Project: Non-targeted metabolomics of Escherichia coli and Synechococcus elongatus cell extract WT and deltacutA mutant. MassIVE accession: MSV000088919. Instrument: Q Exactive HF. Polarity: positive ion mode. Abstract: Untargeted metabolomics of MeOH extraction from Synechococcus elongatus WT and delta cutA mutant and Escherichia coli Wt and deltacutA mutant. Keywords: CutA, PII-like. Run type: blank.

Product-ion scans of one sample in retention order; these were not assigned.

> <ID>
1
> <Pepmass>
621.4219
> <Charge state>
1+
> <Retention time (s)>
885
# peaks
57.071 2
74.097 100
99.951 2
146.916 2
147.185 9
183.162 51
185.159 15
318.310 2

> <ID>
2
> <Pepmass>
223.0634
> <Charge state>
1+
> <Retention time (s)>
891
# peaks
56.966 24
73.047 28
75.891 14
78.961 15
91.058 18
95.858 16
104.870 16
110.905 14
131.001 32
149.012 100
164.920 16
167.022 28
223.065 27

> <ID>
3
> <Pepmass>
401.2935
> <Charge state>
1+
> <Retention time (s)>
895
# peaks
74.097 100
147.186 3
183.162 11
218.213 10
303.318 2

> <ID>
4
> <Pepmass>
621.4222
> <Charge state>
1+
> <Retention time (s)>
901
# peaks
74.097 100
89.900 2
144.027 2
147.186 8
165.901 3
183.162 52
185.159 17
216.759 6
216.785 17
227.782 3
303.329 5
320.247 3

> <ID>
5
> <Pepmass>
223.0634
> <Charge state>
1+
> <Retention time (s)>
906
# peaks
56.965 18
73.047 21
91.058 41
131.002 41
149.012 100
164.920 31
167.023 38
223.065 21

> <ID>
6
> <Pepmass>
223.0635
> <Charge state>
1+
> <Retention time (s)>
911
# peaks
73.048 29
90.995 22
91.058 44
131.001 51
149.012 100
167.023 37

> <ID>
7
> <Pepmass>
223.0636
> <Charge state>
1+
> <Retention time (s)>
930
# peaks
56.965 18
73.047 11
73.915 8
77.003 8
79.066 7
91.057 10
93.054 9
131.001 38
145.954 8
149.012 100
165.877 8
167.022 33
178.981 8
204.882 8
209.011 13
223.065 14

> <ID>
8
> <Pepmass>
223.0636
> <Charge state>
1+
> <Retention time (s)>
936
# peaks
56.965 20
68.958 6
73.047 13
91.058 12
131.001 41
149.012 100
167.022 32
184.967 7
190.822 8
209.012 13
223.066 16

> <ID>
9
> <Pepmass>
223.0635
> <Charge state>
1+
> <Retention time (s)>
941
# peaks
56.966 11
73.047 9
91.058 8
131.002 39
149.012 100
167.023 30
167.036 6
207.033 8
208.974 6
223.064 13

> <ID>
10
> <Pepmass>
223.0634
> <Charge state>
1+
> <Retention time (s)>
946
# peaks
56.965 21
73.047 10
91.058 11
93.055 9
98.975 7
115.036 6
131.002 38
149.012 100
167.022 30
207.032 10
209.010 9
213.936 7
223.063 15

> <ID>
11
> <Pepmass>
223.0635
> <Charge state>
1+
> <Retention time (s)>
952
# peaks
56.965 17
57.965 5
73.047 10
91.058 18
93.054 9
100.992 6
116.881 5
127.858 6
131.001 39
149.012 100
165.939 6
167.023 31
207.032 12
209.012 12
223.066 28

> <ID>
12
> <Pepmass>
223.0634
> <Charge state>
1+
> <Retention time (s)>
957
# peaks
56.965 24
73.047 14
90.959 6
91.058 17
131.001 44
149.012 100
167.023 36
204.165 6
207.032 12
209.011 11
223.066 30

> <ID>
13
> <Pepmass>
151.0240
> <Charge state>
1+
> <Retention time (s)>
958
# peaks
81.070 25
95.086 39
109.065 31
109.102 29
131.953 29
151.024 100

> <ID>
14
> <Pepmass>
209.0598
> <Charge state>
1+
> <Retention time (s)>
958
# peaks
79.997 48
103.013 55
107.089 51
117.041 58
207.031 100

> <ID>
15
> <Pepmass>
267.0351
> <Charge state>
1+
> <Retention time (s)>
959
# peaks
73.047 100
91.058 93
224.258 9
229.001 48
248.991 10
252.983 34
265.019 25
267.034 27

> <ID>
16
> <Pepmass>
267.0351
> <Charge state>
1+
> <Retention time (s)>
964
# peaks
59.032 3
61.011 3
73.047 100
75.027 2
91.058 96
93.037 3
114.074 5
210.990 3
211.027 6
223.281 3
225.043 6
227.022 12
229.001 36
240.946 3
247.013 7
248.988 5
251.003 7
252.983 31
254.959 3
265.019 24
267.035 19

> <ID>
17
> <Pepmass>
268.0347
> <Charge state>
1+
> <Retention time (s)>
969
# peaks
51.934 6
71.006 10
73.047 100
74.047 21
74.051 13
91.058 85
92.057 8
92.062 8
118.024 5
139.914 5
212.027 9
220.276 19
222.756 6
228.024 16
229.001 17
230.001 33
251.970 5
252.005 10
253.146 5
253.984 32
266.021 29
268.035 29

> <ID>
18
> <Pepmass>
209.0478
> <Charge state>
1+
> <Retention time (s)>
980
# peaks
78.916 26
133.034 26
192.983 28
207.033 35
209.048 100

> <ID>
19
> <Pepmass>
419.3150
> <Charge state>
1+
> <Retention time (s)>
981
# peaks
57.071 54
71.086 100
85.102 49
149.023 88

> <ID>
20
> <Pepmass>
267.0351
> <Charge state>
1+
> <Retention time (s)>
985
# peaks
59.032 2
61.011 3
73.047 100
75.027 2
91.058 89
114.074 3
210.990 3
211.027 6
225.042 5
227.022 11
229.001 33
240.947 3
247.013 5
248.990 6
250.973 2
251.005 9
251.975 2
252.983 28
265.020 21
267.035 25

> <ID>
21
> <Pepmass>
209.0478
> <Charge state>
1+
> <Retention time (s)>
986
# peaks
60.989 27
86.973 30
198.823 30
207.032 36
209.048 100

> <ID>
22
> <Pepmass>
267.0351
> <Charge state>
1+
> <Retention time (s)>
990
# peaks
61.011 3
73.047 100
75.027 4
91.058 87
114.074 5
210.991 3
211.026 6
223.028 2
225.042 7
227.022 11
229.001 40
240.947 4
247.011 6
248.990 4
251.005 8
251.976 2
252.983 27
265.020 24
267.035 21

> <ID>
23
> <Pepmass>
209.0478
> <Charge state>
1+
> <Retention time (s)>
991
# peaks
54.958 25
67.909 21
125.083 62
209.048 100

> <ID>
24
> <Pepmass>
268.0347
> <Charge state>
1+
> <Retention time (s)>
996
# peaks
71.006 10
73.047 100
74.047 29
74.051 12
91.058 91
92.057 17
92.062 9
114.074 7
138.039 6
212.028 8
220.263 14
226.043 10
228.023 11
229.001 15
230.000 36
249.988 10
252.002 11
253.983 35
266.020 33
268.035 24

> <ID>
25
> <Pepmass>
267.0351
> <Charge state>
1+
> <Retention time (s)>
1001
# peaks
61.011 4
73.047 100
75.027 2
91.058 86
114.073 3
211.027 5
225.042 6
227.021 12
229.001 35
240.947 3
247.012 6
248.989 5
250.970 3
251.004 7
252.983 29
265.019 21
267.035 19

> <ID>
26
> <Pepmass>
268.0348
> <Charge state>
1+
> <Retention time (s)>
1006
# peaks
71.006 8
71.010 7
73.047 100
74.047 26
74.051 10
75.027 6
91.058 87
92.057 20
136.897 5
216.139 5
220.268 15
226.044 7
228.022 12
229.002 11
230.000 31
249.987 7
252.002 8
252.981 6
253.982 34
266.020 23
268.036 30

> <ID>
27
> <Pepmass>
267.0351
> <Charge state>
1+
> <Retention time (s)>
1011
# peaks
73.047 100
75.027 2
91.058 92
114.074 4
192.982 2
209.012 2
210.991 2
211.027 6
225.043 6
227.022 8
229.001 35
240.947 3
247.013 6
248.990 6
250.973 3
251.005 9
252.983 26
265.019 23
267.035 21

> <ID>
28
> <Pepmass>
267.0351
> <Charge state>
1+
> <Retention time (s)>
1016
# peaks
73.047 100
91.058 93
114.074 5
192.982 3
210.991 3
211.027 6
225.043 6
227.022 12
229.001 36
240.946 3
247.012 6
248.989 5
251.005 8
252.953 2
252.983 26
265.020 25
267.035 21

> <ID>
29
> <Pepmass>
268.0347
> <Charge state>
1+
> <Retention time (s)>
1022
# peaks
71.006 8
73.047 100
74.047 21
74.051 14
77.975 5
91.058 71
92.057 19
158.899 5
159.832 4
220.262 7
228.022 8
229.001 20
230.001 27
248.009 6
252.005 8
253.983 32
266.020 32
268.035 33

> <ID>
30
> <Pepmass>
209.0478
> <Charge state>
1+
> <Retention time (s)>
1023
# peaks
73.048 21
209.047 100

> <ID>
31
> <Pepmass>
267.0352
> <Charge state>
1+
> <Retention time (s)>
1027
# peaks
61.011 2
73.047 100
75.027 3
91.058 87
114.074 4
192.983 2
211.027 5
217.890 6
225.043 6
227.022 10
229.001 39
229.027 2
240.947 3
247.012 7
248.989 4
251.004 7
252.983 26
265.019 22
267.035 21

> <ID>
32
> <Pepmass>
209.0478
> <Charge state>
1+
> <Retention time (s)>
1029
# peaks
207.033 36
209.047 100

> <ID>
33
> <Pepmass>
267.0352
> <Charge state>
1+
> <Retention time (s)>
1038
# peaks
61.011 3
73.047 100
75.027 4
91.058 88
114.073 5
192.982 2
209.011 2
210.990 2
211.027 6
223.028 2
225.043 7
227.023 11
229.001 37
240.947 2
247.012 5
248.990 4
251.004 8
252.983 26
265.020 21
267.035 21

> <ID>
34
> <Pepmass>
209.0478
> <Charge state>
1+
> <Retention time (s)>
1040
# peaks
125.082 80
167.093 20
192.956 23
194.996 28
207.032 34
209.047 100

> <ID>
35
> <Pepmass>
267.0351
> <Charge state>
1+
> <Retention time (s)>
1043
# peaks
61.011 2
73.047 100
75.027 3
91.058 81
114.073 4
211.027 5
225.042 6
227.022 11
229.001 34
240.947 3
247.012 5
248.990 3
250.969 4
251.004 8
252.983 25
265.019 21
267.035 22

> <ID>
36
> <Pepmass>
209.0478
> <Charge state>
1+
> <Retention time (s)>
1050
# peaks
111.067 44
125.082 48
167.092 27
207.034 18
209.047 100

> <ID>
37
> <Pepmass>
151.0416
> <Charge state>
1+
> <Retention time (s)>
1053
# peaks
64.032 40
73.048 58
75.044 46
77.971 44
81.070 62
93.055 54
95.086 54
109.102 57
151.042 100

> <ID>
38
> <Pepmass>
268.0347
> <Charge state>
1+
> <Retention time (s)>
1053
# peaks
59.047 3
71.005 11
71.010 7
73.047 100
74.047 24
74.051 14
85.088 3
91.058 82
92.057 15
92.062 8
114.073 5
211.026 3
212.027 4
227.021 5
228.022 12
229.001 14
230.001 29
248.012 6
249.988 8
251.972 4
252.004 9
252.977 5
253.983 33
266.020 30
268.035 25

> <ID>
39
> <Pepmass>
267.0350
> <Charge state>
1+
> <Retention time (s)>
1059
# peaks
61.011 4
71.005 15
71.010 6
73.047 100
74.047 27
74.051 12
75.027 3
91.058 90
92.056 23
92.062 6
114.074 5
178.216 4
212.029 4
220.268 10
226.043 4
227.020 6
228.023 11
229.002 17
230.001 31
241.946 5
247.012 4
248.012 8
249.990 4
251.974 5
252.005 13
252.982 5
253.017 4
253.983 41

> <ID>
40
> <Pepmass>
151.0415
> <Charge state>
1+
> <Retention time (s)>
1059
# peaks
58.961 29
82.045 33
93.054 38
100.935 63
109.065 46
109.102 39
123.081 42
151.041 100

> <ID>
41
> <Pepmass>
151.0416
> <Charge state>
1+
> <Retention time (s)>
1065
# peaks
73.047 37
77.023 36
78.970 32
81.070 42
93.055 41
94.032 28
95.086 45
100.936 45
109.065 42
115.139 28
151.041 100

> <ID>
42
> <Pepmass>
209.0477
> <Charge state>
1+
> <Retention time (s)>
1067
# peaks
111.067 39
125.082 50
149.043 17
207.032 36
209.048 100

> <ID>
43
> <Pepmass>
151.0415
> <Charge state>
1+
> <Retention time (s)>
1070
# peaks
73.047 31
81.070 62
95.086 74
100.936 60
123.080 42
151.041 100

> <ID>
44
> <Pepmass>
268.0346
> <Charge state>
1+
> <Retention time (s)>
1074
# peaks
55.068 3
57.975 3
71.005 11
71.010 6
72.882 3
73.047 100
74.047 25
74.051 13
91.058 83
92.056 20
114.073 5
197.075 3
212.027 10
226.044 6
227.022 4
228.022 11
229.002 16
230.002 31
241.947 3
248.012 5
249.989 8
251.971 4
252.005 10
253.983 31
266.019 29
268.035 26

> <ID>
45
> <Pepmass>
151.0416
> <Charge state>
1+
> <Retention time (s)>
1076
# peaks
73.048 40
85.921 32
91.058 35
93.055 46
95.086 53
100.936 84
109.065 55
109.101 36
133.064 39
151.042 100

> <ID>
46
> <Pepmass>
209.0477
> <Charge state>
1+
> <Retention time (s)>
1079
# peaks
57.071 19
73.048 21
91.058 18
111.067 48
125.083 51
151.042 17
193.016 18
194.996 19
207.033 17
209.048 100

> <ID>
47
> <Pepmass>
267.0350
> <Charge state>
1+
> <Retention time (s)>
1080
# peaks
61.011 3
73.047 100
75.027 2
91.058 86
114.073 4
209.011 2
211.027 7
223.027 2
225.042 6
227.022 10
229.001 33
240.946 3
247.013 6
248.987 5
250.969 3
251.004 8
252.983 24
265.020 20
267.035 20
